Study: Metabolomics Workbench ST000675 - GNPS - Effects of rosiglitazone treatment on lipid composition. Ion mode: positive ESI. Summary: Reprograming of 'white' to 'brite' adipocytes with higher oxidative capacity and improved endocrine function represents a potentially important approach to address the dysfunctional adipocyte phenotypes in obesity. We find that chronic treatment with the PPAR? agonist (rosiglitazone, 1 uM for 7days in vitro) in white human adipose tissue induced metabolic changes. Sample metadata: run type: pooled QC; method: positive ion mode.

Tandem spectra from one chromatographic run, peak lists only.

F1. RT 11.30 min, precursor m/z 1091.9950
1091.9954	999
1006.8727	30
809.7593	29
723.5930	18
809.7311	14
649.6011	13
601.5200	12
1088.3240	11
161.0298	9
577.5179	8
1006.9039	8

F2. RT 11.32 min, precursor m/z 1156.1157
1156.1215	999
856.7325	46
578.5190	39
1095.8879	39
577.5267	36
88.1133	34
601.5137	34
882.7463	34
602.5126	31
1060.8021	27
600.5053	25
573.4799	23
991.8692	21
882.7755	20
877.7977	20
599.4910	20
1139.0171	19
786.7670	19

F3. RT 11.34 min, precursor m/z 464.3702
464.3705	999
74.0984	869
447.1060	377
223.0707	192
429.0867	177
363.1806	163
447.1284	136
88.1174	74
429.1115	44
341.0100	40
223.0528	32
88.1091	20

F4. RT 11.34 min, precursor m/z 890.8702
591.5303	999
603.5327	431
577.5174	370
605.5473	363
633.5785	220
617.5477	182
549.4864	118
589.5172	111
590.5217	64
593.5435	61
873.7722	42
855.7460	38
88.1136	34
575.5006	29
563.5042	26
521.4572	26
592.5320	26
262.2516	24

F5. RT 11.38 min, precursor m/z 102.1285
102.1289	999
58.0686	256
60.0478	256
74.0989	194
60.0846	191
72.0827	53
57.0725	11
57.8888	6

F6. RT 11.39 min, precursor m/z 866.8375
866.8281	999
593.5864	409
621.6210	173
262.2511	84
565.5558	77
584.5755	70
264.2707	59
612.6002	49
610.5850	47
537.5277	45
592.5421	40
579.5441	39
551.5045	35
566.5161	30
578.5199	29
579.5256	25
565.5182	23
593.5099	22

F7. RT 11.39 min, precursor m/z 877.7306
578.5209	999
604.5366	604
577.5169	593
603.5333	252
576.5076	55
575.5039	49
860.7814	48
580.5339	41
579.5316	23
606.5524	20

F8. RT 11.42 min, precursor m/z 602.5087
88.1135	999
555.2648	58
123.1210	27

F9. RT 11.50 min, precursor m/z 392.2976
149.0227	999
150.0270	513
167.0333	139
280.1631	77
168.0356	61
121.0305	51
314.9292	31
57.0752	28
71.0895	27
296.9129	26
122.0339	26
309.1436	26
254.9115	22
279.1579	21

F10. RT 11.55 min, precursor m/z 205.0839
169.9644	999
163.9656	878
127.9556	592
170.9672	523
186.9924	466
122.9419	264
187.9908	175
128.9516	145
128.9630	126
78.9528	106
170.1179	100
122.9485	94
63.9299	82
172.0082	34

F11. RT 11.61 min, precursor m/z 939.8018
881.7606	999
854.7278	473
879.7320	398
854.7103	146
59.0654	141
879.7794	85
857.7194	79
857.7536	79
895.7184	64
851.6210	63
599.4989	53
325.2169	39

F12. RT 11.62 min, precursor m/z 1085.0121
1085.0254	999
828.8182	84
88.1144	49
856.8640	40
1002.8847	35
600.6052	33
880.7229	32
828.8398	26
1004.8232	26
920.7377	25
905.6395	25
802.7706	23
802.8029	23
742.4952	22
100.1140	16

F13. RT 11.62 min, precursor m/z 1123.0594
868.8523	999
866.8168	863
838.7947	549
840.8080	546
842.8455	461
894.8658	402
782.7312	399
264.2692	256
840.8383	238
586.5963	205
842.8150	195
262.2516	157
810.7750	153
754.6973	118
840.7681	117
1105.8601	107
1105.9586	107
999.8209	102

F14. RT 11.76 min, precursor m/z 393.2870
393.2889	999
150.0299	731
149.0234	707
151.0291	566
333.0302	370
297.9088	290
310.1780	92
296.9173	90
286.8911	88
332.9521	69
332.9876	63
113.1338	62
169.0406	60
262.1596	56
122.0356	38
310.1675	31
74.0993	30
280.1609	29

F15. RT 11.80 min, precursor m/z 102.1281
102.1295	999
60.0485	399
58.0690	278
74.0990	206
60.0850	153
72.0839	56
57.0743	13

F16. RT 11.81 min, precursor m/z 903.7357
604.5370	999
603.5328	563
903.7355	170
602.5203	113
606.5525	89
886.7880	69
605.5488	66
601.5180	66
630.5505	34

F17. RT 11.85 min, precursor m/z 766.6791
766.6865	999
493.4249	253
467.4080	238
521.4512	236
577.5166	184
549.4880	173
495.4438	115
523.4670	74
581.5479	57
467.3630	49
493.3809	40
465.3922	37
551.5046	20
265.2514	18
579.5062	11
493.3518	10
492.4337	10
257.2061	10

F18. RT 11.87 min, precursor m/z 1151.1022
868.8442	999
1151.1151	654
894.8655	484
870.8607	350
866.8250	195
782.7432	153
614.6241	116
810.7813	113
896.8637	104
264.2673	80
880.7598	60
262.2559	55
586.6004	53
896.8854	43
612.6163	33
866.8567	31
586.5828	27
894.9060	22

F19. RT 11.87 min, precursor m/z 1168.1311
868.8448	999
1151.1030	928
894.8593	559
870.8632	471
866.8229	231
896.8790	137
782.7404	131
612.6143	87
614.6205	82
264.2690	64
810.7510	53
842.8265	51
586.5887	50
810.7760	45
262.2521	35
588.5970	29
1102.8802	26
896.8520	25

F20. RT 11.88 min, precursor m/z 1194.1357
894.8621	999
1177.1113	468
896.8794	399
892.8457	157
612.6022	72
1194.1427	69
808.7477	50
262.2545	36
264.2691	27
810.7667	21

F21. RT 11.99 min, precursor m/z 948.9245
948.9148	999
649.6494	642
675.6664	640
577.5211	123
931.9004	100
677.6812	61
647.6350	48
603.5399	47
931.7724	46
651.5339	44
88.1131	43
601.5195	39
563.5364	38
649.5200	32
661.6229	31
605.5472	20
591.5664	19
689.6336	18

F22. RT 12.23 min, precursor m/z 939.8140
939.8102	999
881.7527	316
854.7238	180
879.7416	124
895.7232	35
59.0635	25
857.7582	22
617.5107	9

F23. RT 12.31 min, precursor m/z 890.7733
591.5327	999
603.5305	522
577.5157	188
617.5449	168
589.5184	104
593.5392	96
592.5432	73
590.5193	62
59.0648	46
88.1139	46
563.4927	43
873.7572	40
855.7265	37
575.5084	35
605.5363	34
619.5604	33
601.5227	30
887.9886	24

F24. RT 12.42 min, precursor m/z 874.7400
575.5023	999
601.5176	824
577.5174	696
603.5322	170
857.7551	122
576.5053	37
263.2365	22

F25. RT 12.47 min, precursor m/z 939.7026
939.7075	999
881.7581	391
854.7289	244
879.7352	128
857.7635	47
59.0630	34

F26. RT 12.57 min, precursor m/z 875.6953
576.5045	999
602.5189	885
578.5200	679
575.5015	580
601.5131	495
577.5172	396
875.7031	220
604.5361	160
858.7602	158
603.5328	89
840.7502	24
263.2360	23

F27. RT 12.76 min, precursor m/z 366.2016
279.0929	999
88.1129	405
366.2026	299
201.0468	140
296.9176	77
223.1025	59
262.0003	34
348.9715	24
102.1325	24
331.1407	24
331.9637	22

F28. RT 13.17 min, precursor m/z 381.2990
381.2960	999
280.0920	71
102.1295	50
88.1125	35
260.9568	31
217.0833	31
277.0314	24
69.0474	15
128.9530	12
320.9517	10
321.0524	6
238.9265	5
203.0670	5

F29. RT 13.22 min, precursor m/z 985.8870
985.8895	999
903.7339	403
879.7318	102
827.7036	61
688.6279	39
602.5208	36
100.1126	36
932.6839	29
900.7048	28
601.4949	27
102.1283	19
925.7471	14
605.5489	12
900.7472	9
128.9539	9

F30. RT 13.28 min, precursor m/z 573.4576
59.0620	999
59.0692	231

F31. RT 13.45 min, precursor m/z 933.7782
933.7865	999
634.5784	70
851.7087	57
633.5787	56
632.5721	33
605.5459	29
604.5373	29
606.5491	27
603.5339	25
631.5684	12
660.5818	11
651.5230	10
636.6006	5
606.5728	5

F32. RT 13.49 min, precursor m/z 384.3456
88.1142	999
255.1286	333
102.1295	320
311.1831	285
297.2254	163
367.2624	155
343.1350	150
324.0028	145
116.1412	145
288.9355	115
59.0666	104
324.1828	97
193.0814	94
301.2220	94
177.0941	90
163.1108	86
149.0594	82
367.3395	77

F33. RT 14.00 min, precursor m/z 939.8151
939.8126	999
881.7512	264
854.7294	170
879.7374	93
59.0639	22
895.7330	17

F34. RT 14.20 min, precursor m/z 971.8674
971.8766	999
855.7211	90
906.6488	84
846.5374	72
88.1134	63
876.5890	54
622.2988	43
864.5513	38
828.7208	33
936.6785	28
853.6865	22
853.7256	22
846.5708	20
903.7448	18
864.5972	18
792.5329	17
602.5366	15
578.5197	15

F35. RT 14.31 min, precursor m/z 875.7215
576.5065	999
602.5220	865
578.5215	688
575.5035	601
601.5181	476
577.5178	448
875.7098	331
858.7581	180
604.5372	170
603.5319	99
263.2371	24

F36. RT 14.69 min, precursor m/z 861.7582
861.7628	999
564.4997	110
602.5216	86
563.4972	86
576.5103	74
562.4847	53
601.5121	37
562.5095	33
561.4927	33
588.5111	27
587.4987	25
604.5421	23
844.7626	22
59.0621	16
575.5135	16
574.4794	16
603.5272	14
590.5301	14

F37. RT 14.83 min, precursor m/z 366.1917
279.0927	999
88.1138	353
201.0443	181
296.9148	88
331.9524	75
263.0172	33

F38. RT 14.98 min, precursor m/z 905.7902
606.5502	999
605.5456	674
604.5361	666
603.5339	374
623.5012	159
632.5648	113
578.5211	103
625.5140	83
888.8052	60
601.5127	58
577.5170	57
631.5637	55

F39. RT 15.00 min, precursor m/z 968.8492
968.8568	999
883.7641	518
908.7767	118
910.7822	91
88.1121	56
825.6955	33
924.7770	28
590.9944	22
910.8387	21
908.8165	21
899.7170	21
886.7964	21
882.7703	21
854.7162	20
825.6584	20
910.8055	17

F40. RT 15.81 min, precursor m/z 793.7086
793.7123	999
576.5067	191
519.4338	125
496.4517	122
548.4735	118
522.4565	118
520.4443	110
494.4290	110
575.5020	90
493.3910	60
547.4804	55
550.4997	53
493.4289	45
604.5483	40
495.4402	26
776.5343	24
733.4492	23
604.5240	21

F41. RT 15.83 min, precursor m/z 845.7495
845.7371	999
548.4751	165
828.7141	128
574.4922	107
600.5054	98
547.4707	90
546.4564	68
573.4902	54
599.4994	48
602.5229	40
550.4911	37
545.4536	30
549.4886	28
572.4641	25
601.5070	23
810.7074	22
571.4655	21
604.5448	11

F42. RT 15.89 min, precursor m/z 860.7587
860.7680	999
563.5009	220
561.4837	171
575.5024	132
601.5164	120
589.5220	90
587.5012	86
603.5306	59
843.7458	48
800.4298	26
573.4885	25
577.5106	17
843.7117	11
563.5485	6
549.4772	6

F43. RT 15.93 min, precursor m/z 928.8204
928.8265	999
629.5472	146
631.5619	83
601.5172	77
911.8029	52
603.5299	48
627.5323	15
817.5129	14
863.5884	11
893.6411	9
605.5424	7
655.5633	6

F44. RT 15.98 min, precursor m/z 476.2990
476.3016	999
459.2741	598
88.1185	13

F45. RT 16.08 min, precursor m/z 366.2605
279.0932	999
88.1136	467
201.0465	112
366.2628	69
331.2532	21
223.1064	20

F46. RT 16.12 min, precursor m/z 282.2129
282.2150	999
180.9779	450
162.0061	336
88.1136	329
223.1088	173
240.1717	169
199.1433	136
265.1678	126
247.1148	106
222.0692	96
102.9685	95
101.9492	91
181.0546	78
221.9619	67
115.0412	65
265.1241	63
134.0979	52
240.1316	50

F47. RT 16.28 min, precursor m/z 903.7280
604.5333	999
903.7270	666
603.5315	525
602.5195	115
606.5493	102
601.5133	65
605.5464	65
886.7883	60
630.5470	27

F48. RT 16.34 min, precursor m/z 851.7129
851.7072	999
578.5209	237
577.5180	131
552.5066	105
551.5013	69
550.4911	19
816.6613	15
549.4865	14
800.6333	9
606.5471	8
571.4691	8
579.5283	8
580.5269	7
595.4709	7
834.7621	7
605.5431	6
576.5050	6
597.4832	5

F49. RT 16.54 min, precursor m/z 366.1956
279.0940	999
366.1960	452
88.1139	342
201.0458	123
314.9253	56

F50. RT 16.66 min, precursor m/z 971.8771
971.8882	999
846.5475	130
855.7263	56
88.1123	56
936.6952	55
888.6198	44
905.7522	38
936.6722	32
911.5787	26
911.7376	26
799.6185	24
689.4363	22
549.4923	20
954.8317	20
829.7443	18
622.2839	16
888.6749	13
864.5803	12

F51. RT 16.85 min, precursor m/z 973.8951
973.8922	999
88.1133	83
905.7540	17
848.5488	17
907.7718	11
89.1177	9

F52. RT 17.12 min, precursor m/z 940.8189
940.8163	999
855.7314	198
882.7582	157
880.7428	31
59.0648	20
88.1131	14

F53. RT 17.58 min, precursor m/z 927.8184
927.8143	999
628.5350	103
910.7919	77
630.5585	57
627.5351	42
537.3954	34
654.5583	34
629.5328	25
604.5473	24
602.5247	24
601.5228	19
600.5129	12
578.5215	11
910.7602	9
910.7474	6

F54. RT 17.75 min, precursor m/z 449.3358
449.3381	999
59.0632	398
388.9567	55
379.9149	28
344.9804	27
301.0019	25
405.0204	23
387.0845	23
388.9959	17
203.0627	12

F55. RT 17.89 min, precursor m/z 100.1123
55.0576	999
83.0867	897
100.1141	778
58.0655	140
59.0611	22

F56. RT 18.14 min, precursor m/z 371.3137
59.0632	999
88.1095	331
251.0299	266
353.0132	252
311.0223	237
311.0472	237
266.9896	219
354.3045	189
311.1107	177
100.1143	168
222.9180	150
310.9426	118
129.0571	114
222.9548	100
83.0463	92
311.1804	59
310.9588	59
293.0677	57

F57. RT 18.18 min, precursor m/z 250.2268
250.2276	999
166.1324	785
208.1826	571
124.0869	347
167.1507	55
215.1275	55
215.0885	37
208.1457	31
83.0632	31
166.0676	28
123.0821	24
59.0635	24
164.1190	21
149.0771	20
125.1084	18
108.0711	17
233.1857	16
100.1105	16

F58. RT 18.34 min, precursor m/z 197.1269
113.0396	999
155.0837	546
155.1107	468
136.9335	440
93.0670	91

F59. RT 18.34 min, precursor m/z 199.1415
157.9737	999
199.1439	882
98.9750	856
158.0120	640
98.9623	514
180.9772	437
140.0059	265
116.9466	219
97.9943	200
157.9579	191
157.0907	190
85.9393	100
126.9662	98
181.0878	97
57.9421	82
113.9870	69
81.0750	59
140.0394	51

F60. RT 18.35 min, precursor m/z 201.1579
201.1566	999
98.9767	795
159.9722	677
99.9791	354
118.9480	271
100.9571	212
142.0912	162
156.0983	141
159.0001	114
141.0333	107
160.0421	95
159.1434	86
54.9912	84
117.0614	73
71.9540	70
160.0055	57
159.1145	47
83.0033	41
